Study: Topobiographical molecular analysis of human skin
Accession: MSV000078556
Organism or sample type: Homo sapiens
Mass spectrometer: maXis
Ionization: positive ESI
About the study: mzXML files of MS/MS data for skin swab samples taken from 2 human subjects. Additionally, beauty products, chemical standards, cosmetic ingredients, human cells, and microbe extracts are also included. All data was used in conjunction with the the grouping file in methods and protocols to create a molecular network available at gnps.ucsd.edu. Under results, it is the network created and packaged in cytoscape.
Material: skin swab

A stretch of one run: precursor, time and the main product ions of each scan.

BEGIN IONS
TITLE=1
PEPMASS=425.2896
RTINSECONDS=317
105.031 12
160.990 8
161.126 8
177.090 11
181.099 8
182.095 8
209.109 8
211.146 8
226.080 8
257.070 9
299.295 9
309.171 8
316.135 8
337.156 9
393.264 10
409.256 9
409.283 11
423.199 100
END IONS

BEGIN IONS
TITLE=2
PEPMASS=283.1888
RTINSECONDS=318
106.036 4
107.082 8
109.098 4
115.054 4
140.119 4
155.114 4
169.127 6
181.120 4
193.195 5
195.103 6
208.113 4
243.105 4
252.258 11
264.115 4
267.053 5
281.140 5
281.263 5
283.186 100
END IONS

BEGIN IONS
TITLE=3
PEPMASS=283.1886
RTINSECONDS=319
91.051 4
121.099 3
139.008 6
139.073 3
147.118 3
157.121 3
195.087 4
197.005 4
203.076 3
230.092 4
246.156 3
250.108 4
251.122 3
252.271 10
263.201 3
264.267 6
269.130 7
283.186 100
END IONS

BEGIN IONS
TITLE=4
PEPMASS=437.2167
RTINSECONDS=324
105.033 4
107.046 1
107.080 2
121.100 2
173.033 1
178.997 2
246.131 1
278.171 1
315.171 2
363.106 2
373.231 1
377.090 1
399.072 2
417.077 2
417.233 1
422.251 2
434.175 2
437.213 100
END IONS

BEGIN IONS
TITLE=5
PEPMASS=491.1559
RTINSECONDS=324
105.032 37
149.057 37
191.111 8
201.125 12
251.127 9
285.064 14
297.184 9
331.156 9
334.095 100
335.098 15
335.155 8
345.139 8
374.188 9
375.208 11
390.086 8
475.103 18
476.113 15
477.285 14
END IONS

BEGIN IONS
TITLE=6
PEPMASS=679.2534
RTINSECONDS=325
159.124 4
249.103 4
279.167 7
319.189 4
337.102 49
338.106 16
339.100 5
357.229 4
365.134 100
366.136 29
367.137 6
371.233 4
443.168 5
459.351 5
643.459 4
667.350 4
677.369 4
677.423 5
END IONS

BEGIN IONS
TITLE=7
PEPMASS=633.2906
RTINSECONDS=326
105.035 7
107.084 4
172.106 4
182.098 5
263.237 5
281.246 12
289.141 33
290.143 9
299.256 9
335.164 5
337.102 19
338.105 5
365.136 39
366.132 9
630.388 5
631.345 8
631.389 5
633.287 100
END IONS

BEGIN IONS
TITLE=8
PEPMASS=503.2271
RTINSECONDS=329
163.111 6
166.121 6
177.084 7
191.147 6
257.176 6
259.163 10
263.156 7
267.106 6
275.081 9
277.209 6
285.034 6
334.162 7
339.248 6
345.243 6
365.173 12
365.673 6
501.292 7
503.223 100
END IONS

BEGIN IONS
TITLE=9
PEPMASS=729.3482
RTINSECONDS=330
111.043 4
123.079 4
169.068 4
173.135 4
201.117 4
306.120 4
317.196 4
349.199 4
366.175 4
429.271 4
590.344 4
655.391 4
667.324 4
674.383 4
696.379 4
727.309 11
727.382 8
729.344 100
END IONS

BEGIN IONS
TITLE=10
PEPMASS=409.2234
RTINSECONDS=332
91.054 5
105.033 12
119.048 23
120.055 5
129.055 5
177.089 32
191.106 100
192.111 9
201.112 11
206.110 4
249.142 6
273.169 14
274.170 8
314.162 4
365.160 6
371.244 6
391.214 19
407.240 7
END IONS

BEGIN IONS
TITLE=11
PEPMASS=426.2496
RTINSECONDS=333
105.033 15
119.048 22
177.090 48
178.097 10
191.105 100
192.108 21
209.118 13
215.127 7
271.127 8
273.168 29
287.187 9
293.184 8
323.116 8
341.132 16
342.130 8
364.137 9
391.211 21
424.202 10
END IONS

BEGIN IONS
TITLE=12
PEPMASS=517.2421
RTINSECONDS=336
107.051 4
111.044 7
117.091 5
133.079 4
143.103 3
163.073 11
177.057 3
177.090 6
197.122 4
209.152 6
245.159 3
383.218 6
403.219 4
479.307 4
498.476 3
499.256 4
503.226 4
517.240 100
END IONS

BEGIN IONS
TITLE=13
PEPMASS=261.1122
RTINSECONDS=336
95.088 55
105.070 55
127.113 55
145.071 61
147.117 37
150.136 53
167.106 50
185.157 100
191.001 53
191.098 66
197.119 50
199.061 68
208.101 82
216.078 61
225.178 68
259.290 58
END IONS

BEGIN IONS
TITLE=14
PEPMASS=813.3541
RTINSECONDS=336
95.084 9
109.064 10
117.073 17
145.100 12
251.173 22
337.101 12
487.246 15
503.953 9
546.326 10
576.327 9
592.364 9
642.043 9
733.332 11
795.460 10
796.456 10
809.481 11
811.408 13
813.347 100
END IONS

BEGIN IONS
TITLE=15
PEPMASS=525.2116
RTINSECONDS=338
105.030 11
147.121 7
177.091 7
203.087 7
261.101 8
274.167 8
365.142 9
365.680 7
377.197 22
389.271 8
467.306 7
489.320 7
489.359 9
507.341 9
510.347 7
523.259 7
523.364 7
525.208 100
END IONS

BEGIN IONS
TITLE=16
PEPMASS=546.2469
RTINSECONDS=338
105.032 18
111.042 10
129.092 18
177.089 29
273.171 13
329.197 32
335.125 9
337.098 18
370.173 9
377.194 100
378.196 27
379.205 10
401.211 21
473.271 21
529.221 11
543.333 9
544.219 10
546.243 12
END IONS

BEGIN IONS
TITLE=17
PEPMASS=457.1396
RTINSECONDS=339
105.033 12
123.042 3
123.117 4
125.092 3
133.106 4
145.097 3
177.090 50
178.093 11
281.104 3
292.160 3
303.146 4
305.025 4
395.193 4
430.218 4
437.253 4
437.339 4
455.189 4
457.139 100
END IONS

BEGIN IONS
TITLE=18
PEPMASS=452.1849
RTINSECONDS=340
105.032 47
111.073 7
123.041 11
123.077 17
137.057 9
152.057 7
166.132 9
177.090 100
178.092 36
229.074 8
230.143 7
247.137 9
265.108 7
295.179 7
302.181 9
435.285 7
449.286 12
450.238 12
END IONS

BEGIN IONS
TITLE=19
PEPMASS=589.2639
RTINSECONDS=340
105.032 10
149.057 13
177.093 4
245.134 5
271.172 5
282.155 5
295.165 5
336.193 4
337.109 12
358.711 4
365.137 6
410.325 11
426.252 5
459.761 4
555.360 4
572.384 7
587.346 9
589.261 100
END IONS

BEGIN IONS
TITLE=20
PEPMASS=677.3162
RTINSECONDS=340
105.030 10
149.057 9
213.790 7
251.188 8
337.101 65
338.105 12
339.112 9
343.152 8
349.229 7
365.134 100
365.184 11
366.137 13
367.137 9
493.297 9
621.408 7
658.449 9
675.401 9
677.312 9
END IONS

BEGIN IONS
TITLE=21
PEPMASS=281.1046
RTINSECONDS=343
105.033 7
129.020 5
141.022 6
153.027 5
159.030 5
167.000 7
185.011 12
197.010 6
203.021 6
217.076 3
221.029 3
226.083 7
227.086 4
229.088 4
257.066 5
275.078 12
279.229 4
281.103 100
END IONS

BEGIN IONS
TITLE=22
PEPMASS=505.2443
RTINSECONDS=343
105.032 24
177.089 27
178.089 7
211.106 6
249.103 6
325.084 6
347.188 6
377.194 56
378.196 18
379.199 7
401.227 6
457.321 6
467.307 6
469.264 7
483.313 6
503.296 11
503.333 7
505.241 100
END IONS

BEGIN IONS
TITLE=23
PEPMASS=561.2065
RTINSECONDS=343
105.034 9
175.063 4
177.092 4
178.999 4
185.005 5
203.021 8
257.069 10
273.166 4
279.230 4
301.146 4
345.219 5
346.232 5
363.213 4
379.102 4
401.215 8
523.382 4
559.313 4
561.205 100
END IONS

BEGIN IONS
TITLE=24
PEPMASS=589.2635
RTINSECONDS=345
105.033 8
124.080 4
138.097 4
139.108 8
149.059 4
168.115 4
177.086 4
204.100 4
228.133 4
272.149 4
293.211 6
296.187 4
298.196 4
471.243 4
569.329 4
578.314 4
587.288 17
589.263 100
END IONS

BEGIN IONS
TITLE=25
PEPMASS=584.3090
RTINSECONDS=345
105.030 24
163.114 24
173.075 28
177.087 76
178.096 46
225.113 24
245.136 43
291.199 24
317.144 24
324.092 23
373.184 50
377.197 29
387.191 32
428.204 23
445.249 26
547.289 32
549.270 57
584.309 100
END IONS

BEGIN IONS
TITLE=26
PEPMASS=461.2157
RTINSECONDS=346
105.032 5
107.089 5
151.114 5
167.145 4
175.076 4
188.065 5
188.780 4
191.069 4
224.082 4
273.143 4
277.207 4
278.181 5
311.156 4
345.136 4
406.297 4
425.309 4
442.386 5
461.213 100
END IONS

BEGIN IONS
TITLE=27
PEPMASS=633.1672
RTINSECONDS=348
307.093 100
308.097 18
309.100 5
349.059 50
350.062 11
END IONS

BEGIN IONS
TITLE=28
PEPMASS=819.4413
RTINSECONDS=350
101.060 24
111.043 24
129.053 23
201.111 100
273.167 41
401.215 75
402.215 22
473.274 27
474.271 16
529.264 17
601.321 49
602.327 25
673.377 24
729.365 14
801.423 75
802.431 23
803.434 14
804.405 9
END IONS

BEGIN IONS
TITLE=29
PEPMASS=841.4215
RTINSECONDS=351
129.055 2
201.111 5
202.118 3
203.112 3
255.158 3
273.172 3
441.213 3
495.252 3
525.322 2
569.261 5
570.252 6
602.325 2
623.295 5
642.309 3
695.388 6
837.462 4
838.479 3
841.417 100
END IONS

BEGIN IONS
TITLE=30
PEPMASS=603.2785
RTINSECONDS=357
98.985 5
111.045 4
153.029 13
177.091 5
205.142 3
227.130 4
261.110 13
293.185 19
313.161 6
315.167 13
365.132 23
366.135 6
401.216 4
531.368 3
565.291 4
587.303 4
601.375 4
603.277 100
END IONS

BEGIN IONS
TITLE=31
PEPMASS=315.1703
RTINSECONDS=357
101.023 3
105.032 31
106.042 4
108.083 3
141.024 4
147.111 3
149.058 52
150.060 8
169.086 3
175.012 15
177.091 7
181.051 3
201.159 3
237.225 3
251.207 3
261.217 4
313.163 5
315.169 100
END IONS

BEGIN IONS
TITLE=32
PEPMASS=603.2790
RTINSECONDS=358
123.044 4
147.102 4
153.031 11
175.069 3
221.142 3
228.118 4
261.104 4
283.147 3
293.183 20
294.181 6
313.161 5
315.168 16
337.100 4
365.132 7
443.243 4
569.326 3
586.278 4
603.276 100
END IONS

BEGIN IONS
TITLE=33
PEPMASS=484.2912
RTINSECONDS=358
105.033 53
123.045 19
127.081 12
177.090 100
178.097 16
201.112 31
223.128 14
239.139 14
267.155 15
273.169 64
274.170 16
275.167 17
315.160 13
359.182 13
395.206 14
449.253 36
465.318 21
467.261 15
END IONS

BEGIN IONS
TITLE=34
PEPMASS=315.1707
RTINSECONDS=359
93.071 6
105.032 22
121.096 4
141.021 5
149.058 78
150.059 7
175.011 11
177.090 33
181.120 5
187.107 5
197.192 5
201.058 5
204.122 5
227.119 5
281.177 5
299.271 5
313.163 13
315.168 100
END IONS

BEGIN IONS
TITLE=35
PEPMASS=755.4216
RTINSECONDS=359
95.083 10
111.115 10
117.069 13
125.095 18
142.086 10
183.102 10
243.115 15
243.149 10
365.133 11
388.212 10
407.243 10
456.059 12
533.322 15
545.261 17
577.320 10
603.321 11
751.406 16
755.425 100
END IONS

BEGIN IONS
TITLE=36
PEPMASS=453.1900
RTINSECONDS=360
105.033 23
115.074 28
177.090 100
178.094 9
315.179 12
316.181 7
377.192 10
378.199 3
437.215 3
453.186 27
END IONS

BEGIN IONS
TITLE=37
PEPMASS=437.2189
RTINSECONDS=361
105.033 20
115.075 19
177.090 100
178.094 10
315.178 13
377.193 6
END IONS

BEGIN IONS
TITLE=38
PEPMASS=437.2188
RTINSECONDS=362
105.033 26
106.036 3
115.074 34
123.043 3
141.112 5
177.090 100
178.094 16
315.179 31
377.196 10
378.202 5
END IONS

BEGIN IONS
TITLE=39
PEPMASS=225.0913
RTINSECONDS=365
105.033 72
106.035 16
109.104 5
121.037 4
125.095 5
128.117 4
147.043 26
153.090 5
154.155 4
169.156 4
171.082 5
171.114 5
179.100 4
209.156 4
225.091 100
END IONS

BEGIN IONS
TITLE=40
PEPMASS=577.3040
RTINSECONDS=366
105.033 27
111.043 5
123.042 3
177.090 60
178.093 8
179.097 2
255.158 4
377.195 9
378.200 2
577.301 100
END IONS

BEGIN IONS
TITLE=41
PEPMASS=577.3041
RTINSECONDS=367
105.032 29
106.036 3
111.044 10
123.043 4
177.090 79
178.095 12
255.157 3
365.139 3
377.196 9
378.200 4
577.300 100
END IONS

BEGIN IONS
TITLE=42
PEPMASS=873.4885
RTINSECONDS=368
95.088 2
101.057 9
111.043 30
112.047 3
129.054 10
137.095 3
183.101 7
201.111 33
202.114 3
255.158 5
273.169 26
274.171 3
401.216 5
473.273 15
474.273 3
801.419 3
802.425 3
873.484 100
END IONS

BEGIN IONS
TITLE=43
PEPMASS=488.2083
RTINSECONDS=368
105.033 11
163.075 4
183.103 4
201.115 11
207.098 7
220.084 8
229.088 6
239.051 4
257.068 7
275.081 7
284.109 8
317.131 50
318.131 6
320.137 100
338.043 11
385.116 13
386.117 6
457.173 25
END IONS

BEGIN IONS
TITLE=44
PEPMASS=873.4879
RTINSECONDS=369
101.058 11
111.041 27
131.082 9
147.079 6
183.098 12
201.113 18
219.063 6
256.156 6
273.167 15
285.168 8
346.000 6
383.201 11
401.207 6
473.275 6
601.335 7
801.434 10
871.456 6
873.485 100
END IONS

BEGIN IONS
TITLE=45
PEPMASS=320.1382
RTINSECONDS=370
105.034 17
127.066 13
135.044 11
138.043 12
143.102 11
177.097 17
185.022 11
186.020 11
191.110 14
203.095 11
204.026 11
222.860 16
239.068 14
257.067 15
275.080 19
277.207 11
311.180 11
320.136 100
END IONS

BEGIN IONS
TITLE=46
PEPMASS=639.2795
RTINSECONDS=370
137.134 4
149.056 3
177.091 4
184.076 3
333.196 3
365.135 9
369.151 5
636.222 3
637.262 28
637.319 100
639.278 19
END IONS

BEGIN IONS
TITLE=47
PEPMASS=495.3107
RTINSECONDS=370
97.064 8
111.042 21
137.034 6
177.086 9
195.145 7
197.100 8
201.110 11
223.128 6
255.158 7
273.168 100
274.169 29
327.138 7
337.140 21
402.698 6
445.324 9
459.308 8
477.293 36
478.297 8
END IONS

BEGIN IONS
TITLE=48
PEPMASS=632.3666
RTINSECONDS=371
111.043 34
129.052 14
177.086 8
183.099 7
201.112 7
215.125 10
287.182 8
337.103 21
338.108 6
351.184 6
365.137 23
366.142 8
415.220 7
543.281 13
615.332 100
616.342 34
617.339 10
632.360 80
END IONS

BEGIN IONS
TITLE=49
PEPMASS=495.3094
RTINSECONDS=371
111.041 10
147.058 4
155.050 9
164.062 4
201.114 7
255.162 10
265.081 10
273.169 100
274.173 21
275.173 10
305.188 5
327.140 4
337.139 18
338.142 10
405.241 6
429.143 6
477.296 11
493.311 6
END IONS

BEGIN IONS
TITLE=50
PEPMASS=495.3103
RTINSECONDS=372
101.059 8
111.043 4
155.046 5
201.110 6
265.083 8
273.168 100
274.174 14
275.174 6
337.141 11
338.146 4
348.184 3
405.245 4
429.138 4
475.279 4
477.292 17
478.294 5
493.305 4
495.307 6
END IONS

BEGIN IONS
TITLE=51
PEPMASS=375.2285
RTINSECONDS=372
110.993 3
111.117 4
163.072 5
171.097 4
181.160 3
195.115 3
199.199 3
209.192 3
235.069 25
251.037 3
252.055 3
275.254 5
281.247 3
289.194 3
297.239 23
300.218 3
363.213 3
375.225 100
END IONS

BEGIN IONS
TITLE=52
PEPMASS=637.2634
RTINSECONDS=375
105.033 15
129.052 8
141.106 7
177.087 8
231.058 7
237.168 8
241.160 8
291.120 10
337.101 22
338.105 13
365.131 17
367.242 9
417.189 10
446.199 11
623.435 9
635.376 8
635.432 13
637.260 100
END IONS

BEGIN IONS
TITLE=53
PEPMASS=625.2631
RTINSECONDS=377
105.035 7
106.040 4
111.046 4
133.086 6
135.088 4
149.059 5
177.088 10
178.093 5
227.167 4
243.137 4
280.161 4
313.211 5
365.139 5
591.349 4
622.397 4
623.302 4
623.430 4
625.262 100
END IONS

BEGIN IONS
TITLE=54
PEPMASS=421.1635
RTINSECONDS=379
103.054 4
111.082 4
124.047 4
127.993 4
133.084 6
163.079 4
167.037 5
171.135 4
239.159 6
255.196 4
263.244 7
296.112 4
341.265 25
342.266 8
353.257 5
378.342 4
419.187 5
421.161 100
END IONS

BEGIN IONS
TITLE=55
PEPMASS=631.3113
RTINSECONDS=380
108.089 3
119.048 5
123.044 3
147.118 3
191.112 4
237.169 3
279.226 3
285.228 3
319.210 4
324.139 3
337.103 15
338.107 3
437.180 3
453.254 3
579.350 3
593.404 3
628.432 3
631.308 100
END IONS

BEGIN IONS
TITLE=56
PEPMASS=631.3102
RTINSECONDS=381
109.093 9
119.050 13
195.073 10
228.097 10
319.220 21
321.109 10
335.122 12
337.101 49
338.107 16
353.201 11
365.138 9
432.721 10
437.191 13
471.260 9
617.416 13
629.294 12
629.545 10
631.309 100
END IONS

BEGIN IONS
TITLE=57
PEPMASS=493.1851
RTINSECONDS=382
105.032 10
107.084 8
129.075 5
130.997 5
135.121 5
149.059 17
151.060 5
199.125 5
240.981 6
273.171 10
293.204 5
304.161 5
334.096 5
341.136 6
351.175 7
428.352 5
484.355 5
493.182 100
END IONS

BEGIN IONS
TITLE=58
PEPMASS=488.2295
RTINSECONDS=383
105.033 16
133.101 9
147.082 7
149.058 100
150.063 13
153.058 6
177.090 44
221.790 9
233.129 7
348.193 9
349.159 11
350.166 9
351.670 7
419.168 9
438.359 7
450.505 7
485.337 13
488.231 95
END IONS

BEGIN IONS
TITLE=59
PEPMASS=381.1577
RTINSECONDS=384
101.060 6
105.032 14
109.102 9
127.142 6
177.090 11
184.102 6
201.109 7
206.087 5
209.040 6
221.026 6
246.063 6
257.069 14
258.071 6
275.077 11
363.299 8
379.147 55
379.211 7
381.155 100
END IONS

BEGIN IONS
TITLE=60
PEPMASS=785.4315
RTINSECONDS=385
177.088 13
201.109 17
245.139 18
267.177 11
367.261 13
377.195 16
414.181 11
437.328 12
441.199 13
447.276 15
484.674 12
487.228 36
567.330 16
667.320 12
782.408 13
782.478 17
783.455 15
785.430 100
END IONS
